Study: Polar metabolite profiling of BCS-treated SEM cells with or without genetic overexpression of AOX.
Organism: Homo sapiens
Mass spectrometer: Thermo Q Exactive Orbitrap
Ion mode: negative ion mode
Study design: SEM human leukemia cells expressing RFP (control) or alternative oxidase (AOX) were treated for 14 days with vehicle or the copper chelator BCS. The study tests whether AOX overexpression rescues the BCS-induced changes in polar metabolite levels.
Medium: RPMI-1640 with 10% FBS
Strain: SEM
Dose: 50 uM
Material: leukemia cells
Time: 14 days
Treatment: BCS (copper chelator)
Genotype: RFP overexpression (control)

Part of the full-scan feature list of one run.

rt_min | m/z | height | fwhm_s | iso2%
7.50 | 180.067 | 1.5e6 | 12 | -
7.52 | 190.094 | 2.7e6 | 12 | -
7.55 | 219.175 | 2.5e6 | 54 | -
7.67 | 394.965 | 3.5e7 | 3 | 8
7.67 | 257.981 | 6.1e6 | 3 | 13
7.67 | 306.985 | 3.4e6 | 3 | 8
7.67 | 364.991 | 2.2e6 | 3 | -
7.70 | 147.030 | 3.5e6 | 48 | -
7.72 | 157.123 | 1.4e6 | 146 | -
7.82 | 394.965 | 2.4e7 | 3 | -
7.82 | 257.981 | 3.7e6 | 3 | 12
7.82 | 306.985 | 2.2e6 | 3 | 8
7.85 | 91.022 | 2.4e6 | 50 | 4
7.88 | 94.980 | 3.0e6 | 44 | -
7.90 | 130.014 | 3.0e6 | 24 | -
7.97 | 363.038 | 2.9e6 | 16 | -
7.97 | 381.049 | 1.6e6 | 14 | -
7.98 | 135.030 | 2.1e6 | 26 | -
8.00 | 99.009 | 2.0e6 | 39 | -
8.08 | 335.043 | 1.9e7 | 12 | 2
8.08 | 334.047 | 5.0e6 | 11 | -
8.08 | 96.970 | 2.0e6 | 5 | -
8.10 | 103.004 | 1.6e7 | 9 | -
8.13 | 163.025 | 6.3e7 | 14 | 1
8.13 | 355.052 | 3.9e6 | 15 | 3
8.15 | 307.048 | 2.0e7 | 9 | 2
8.15 | 165.040 | 1.9e7 | 10 | 1
8.15 | 306.052 | 5.2e6 | 9 | -
8.15 | 309.063 | 5.2e6 | 6 | -
8.15 | 337.059 | 4.2e6 | 7 | -
8.17 | 327.057 | 3.7e6 | 9 | 3
8.18 | 96.970 | 3.5e6 | 7 | -
8.20 | 135.030 | 7.8e7 | 9 | 1
8.20 | 279.053 | 2.9e7 | 7 | 2
8.20 | 278.056 | 7.3e6 | 7 | -
8.22 | 394.966 | 2.0e8 | 3 | 11
8.22 | 306.985 | 2.0e7 | 3 | 8
8.22 | 257.981 | 1.6e7 | 3 | 19
8.22 | 364.991 | 5.8e6 | 3 | 8
8.22 | 260.992 | 1.8e6 | 4 | -
8.23 | 226.996 | 4.3e7 | 10 | 35
8.23 | 173.009 | 9.2e6 | 26 | 1
8.23 | 142.999 | 8.9e6 | 15 | -
8.23 | 208.986 | 6.5e6 | 16 | 33
8.23 | 99.009 | 5.2e6 | 6 | -
8.23 | 112.988 | 1.4e6 | 13 | -
8.23 | 117.019 | 1.4e6 | 65 | -
8.25 | 245.043 | 4.4e6 | 9 | -
8.25 | 226.012 | 1.7e6 | 22 | -
8.25 | 320.998 | 4.7e6 | 10 | 9
8.25 | 115.004 | 2.9e6 | 4 | -
8.25 | 316.991 | 1.4e6 | 9 | 15
8.28 | 88.040 | 1.6e6 | 10 | -
8.30 | 145.014 | 3.0e8 | 7 | 1
8.30 | 115.004 | 8.4e6 | 6 | -
8.30 | 291.036 | 3.1e6 | 6 | -
8.30 | 180.991 | 2.7e6 | 7 | 35
8.30 | 214.996 | 2.2e6 | 7 | -
8.30 | 337.041 | 2.1e6 | 8 | -
8.30 | 71.014 | 1.9e6 | 7 | -
8.30 | 98.967 | 1.8e6 | 16 | -
8.30 | 161.009 | 1.6e6 | 13 | -
8.30 | 105.019 | 1.3e6 | 29 | -
8.30 | 249.025 | 1.3e6 | 12 | 1
8.33 | 174.041 | 4.6e6 | 23 | -
8.33 | 391.032 | 3.6e6 | 9 | 4
8.35 | 190.036 | 1.2e7 | 15 | 1
8.37 | 394.965 | 1.8e7 | 3 | 10
8.37 | 306.985 | 1.6e6 | 3 | 9
8.38 | 88.004 | 1.7e6 | 17 | -
8.50 | 135.030 | 2.0e6 | 26 | -
8.53 | 139.984 | 1.4e6 | 11 | -
8.68 | 195.051 | 2.8e6 | 11 | -
8.70 | 339.074 | 5.1e6 | 9 | 2
8.71 | 165.040 | 2.5e7 | 14 | 1
8.71 | 338.078 | 1.4e6 | 9 | -
8.76 | 168.012 | 6.3e6 | 13 | 4
8.76 | 91.022 | 2.3e6 | 38 | -
8.76 | 130.051 | 1.9e6 | 10 | -
8.78 | 94.980 | 3.6e6 | 36 | -
8.78 | 365.054 | 2.7e6 | 13 | -
8.83 | 383.047 | 1.6e6 | 21 | -
8.88 | 191.020 | 1.5e7 | 28 | 1
8.88 | 367.052 | 7.5e6 | 9 | 3
8.90 | 375.038 | 3.2e6 | 7 | 4
8.93 | 406.008 | 3.0e6 | 16 | -
8.93 | 393.048 | 1.9e6 | 6 | -
8.93 | 189.004 | 1.8e6 | 15 | -
8.93 | 229.976 | 1.4e6 | 9 | -
8.93 | 374.042 | 1.3e6 | 47 | -
8.95 | 359.043 | 2.7e7 | 34 | -
8.98 | 174.017 | 6.3e6 | 29 | -
8.98 | 71.014 | 2.7e6 | 7 | -
9.00 | 124.007 | 1.2e7 | 10 | -
9.00 | 300.039 | 6.0e6 | 10 | 10
9.03 | 175.031 | 4.0e7 | 16 | -
9.03 | 174.962 | 1.1e7 | 9 | -
9.05 | 115.003 | 8.4e7 | 26 | -
9.05 | 177.029 | 4.1e7 | 26 | -
9.05 | 131.035 | 1.4e6 | 25 | -
